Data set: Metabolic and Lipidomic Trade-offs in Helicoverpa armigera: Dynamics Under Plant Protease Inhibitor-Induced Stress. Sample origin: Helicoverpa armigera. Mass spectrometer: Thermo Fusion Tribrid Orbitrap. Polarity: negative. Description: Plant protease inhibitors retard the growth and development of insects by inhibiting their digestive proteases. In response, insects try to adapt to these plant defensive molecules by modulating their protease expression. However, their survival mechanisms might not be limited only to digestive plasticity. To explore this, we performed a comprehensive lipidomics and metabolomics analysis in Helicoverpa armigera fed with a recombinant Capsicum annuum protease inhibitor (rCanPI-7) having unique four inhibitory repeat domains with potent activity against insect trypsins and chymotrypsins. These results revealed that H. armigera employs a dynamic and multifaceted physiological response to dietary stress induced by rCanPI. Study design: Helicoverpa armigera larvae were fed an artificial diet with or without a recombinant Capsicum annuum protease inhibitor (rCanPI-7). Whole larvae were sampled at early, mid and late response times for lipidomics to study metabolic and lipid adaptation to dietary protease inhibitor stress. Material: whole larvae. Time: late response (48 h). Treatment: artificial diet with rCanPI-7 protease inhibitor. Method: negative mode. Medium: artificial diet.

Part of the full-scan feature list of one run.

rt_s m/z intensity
107 941.569 2.3e4
107 565.259 2.2e4
107 922.598 1.6e4
107 439.285 1.5e4
107 1101.478 1.2e4
107 987.574 1.1e4
107 523.813 9.7e3
107 490.295 9.4e3
109 880.550 9.9e4
109 631.518 5.6e4
109 667.439 3.4e4
109 505.203 2.6e4
109 282.208 2.4e4
109 583.290 2.2e4
109 721.541 2.2e4
109 400.271 2.2e4
109 1024.593 1.9e4
109 611.491 1.9e4
109 812.511 1.5e4
109 641.449 1.5e4
109 312.972 1.4e4
109 913.560 1.3e4
109 415.181 1.3e4
109 609.439 1.0e4
110 524.299 9.0e4
110 418.257 6.3e4
110 441.254 5.5e4
110 1039.506 4.4e4
110 982.547 4.2e4
110 455.187 4.0e4
110 671.525 3.9e4
110 711.530 3.2e4
110 876.539 3.1e4
110 761.546 2.8e4
110 515.245 2.8e4
110 863.544 2.7e4
110 872.580 2.5e4
110 1063.530 2.2e4
110 926.556 2.2e4
110 532.223 2.2e4
110 436.247 1.7e4
110 474.228 1.6e4
110 580.290 1.5e4
110 1004.528 1.2e4
110 681.455 1.1e4
110 858.515 9.3e3
112 483.333 9.6e4
112 462.264 9.5e4
112 626.213 5.0e4
112 698.292 4.9e4
112 391.238 4.8e4
112 383.243 4.0e4
112 397.228 3.3e4
112 1028.552 2.3e4
112 852.515 2.3e4
112 1107.493 2.1e4
112 467.290 2.1e4
112 898.520 1.5e4
112 541.251 9.9e3
112 572.231 9.9e3
112 688.183 9.6e3
114 423.248 9.1e4
114 672.210 3.0e4
114 421.228 2.7e4
114 355.248 2.6e4
114 507.257 2.4e4
114 355.274 1.9e4
114 521.252 1.9e4
114 766.280 1.6e4
114 500.186 1.4e4
114 270.208 1.3e4
114 862.549 1.2e4
114 520.233 1.2e4
114 531.075 9.5e3
116 417.287 6.8e4
116 575.262 5.7e4
116 491.235 2.5e4
116 431.245 2.4e4
116 425.251 2.2e4
116 473.267 2.0e4
116 740.198 1.8e4
116 920.502 1.5e4
116 762.188 1.3e4
116 842.533 1.3e4
116 397.271 1.3e4
116 559.242 1.0e4
118 393.277 8.7e4
118 678.227 7.1e4
118 967.582 4.8e4
118 402.242 4.3e4
118 621.306 4.3e4
118 746.214 2.9e4
118 1035.569 2.5e4
118 435.249 2.4e4
118 694.201 2.3e4
118 600.210 1.9e4
118 407.257 1.8e4
118 814.202 1.3e4
118 578.227 1.3e4
118 906.537 1.2e4
118 792.482 1.1e4
118 890.543 1.1e4
118 670.386 9.6e3
119 437.291 7.8e4
119 391.286 7.5e4
119 674.291 6.9e4
119 341.270 6.0e4
119 405.242 5.6e4
119 271.228 4.1e4
119 548.300 3.7e4
119 1013.587 3.2e4
119 666.061 2.7e4
119 519.320 2.6e4
119 493.258 1.8e4
119 532.270 1.7e4
119 381.264 1.6e4
119 643.249 1.5e4
119 583.313 1.5e4
119 925.535 1.3e4
119 690.265 1.3e4
119 1103.556 1.3e4
119 848.579 1.3e4
119 668.275 1.1e4
121 591.464 4.0e4
121 378.151 3.7e4
121 331.205 3.3e4
121 478.294 3.1e4
121 788.546 3.0e4
121 528.287 2.4e4
121 742.279 2.3e4
121 622.278 2.0e4
121 379.190 1.7e4
121 338.198 1.5e4
121 478.266 1.3e4
121 538.340 1.3e4
121 347.200 1.2e4
121 295.241 1.2e4
121 856.533 1.1e4
121 1031.635 1.1e4
123 638.332 5.4e4
123 379.211 5.2e4
123 515.290 4.7e4
123 341.234 2.5e4
123 607.459 1.7e4
123 447.198 1.5e4
123 627.301 1.5e4
123 860.469 1.5e4
123 425.187 1.3e4
123 654.227 1.1e4
123 838.487 1.1e4
123 576.306 1.0e4
125 431.203 6.3e4
125 621.439 3.8e4
125 440.151 3.7e4
125 549.285 3.5e4
125 639.277 3.4e4
125 395.154 3.1e4
125 546.285 2.1e4
125 589.448 1.9e4
125 362.715 1.8e4
125 387.115 1.6e4
125 499.191 1.5e4
125 364.250 1.5e4
125 613.446 1.4e4
125 424.157 1.4e4
125 417.253 1.4e4
125 707.265 1.2e4
125 467.339 1.0e4
127 393.172 6.5e4
127 517.252 4.3e4
127 394.146 3.9e4
127 438.136 3.6e4
127 316.948 3.3e4
127 393.138 3.1e4
127 586.239 2.8e4
127 422.141 2.5e4
127 248.961 2.5e4
127 406.236 2.4e4
127 585.239 2.3e4
127 378.919 2.2e4
127 384.936 2.1e4
127 329.189 1.4e4
127 310.931 1.4e4
127 707.469 1.3e4
127 447.177 1.1e4
127 533.226 1.1e4
127 567.178 9.8e3
127 561.162 9.4e3
128 314.234 3.9e4
128 608.322 3.7e4
128 588.332 3.7e4
128 529.281 3.4e4
128 438.264 3.0e4
128 461.160 2.6e4
128 501.225 2.0e4
128 445.261 1.3e4
128 888.526 1.0e4
130 578.311 1.4e4
134 814.563 8.6e4
134 844.520 6.0e4
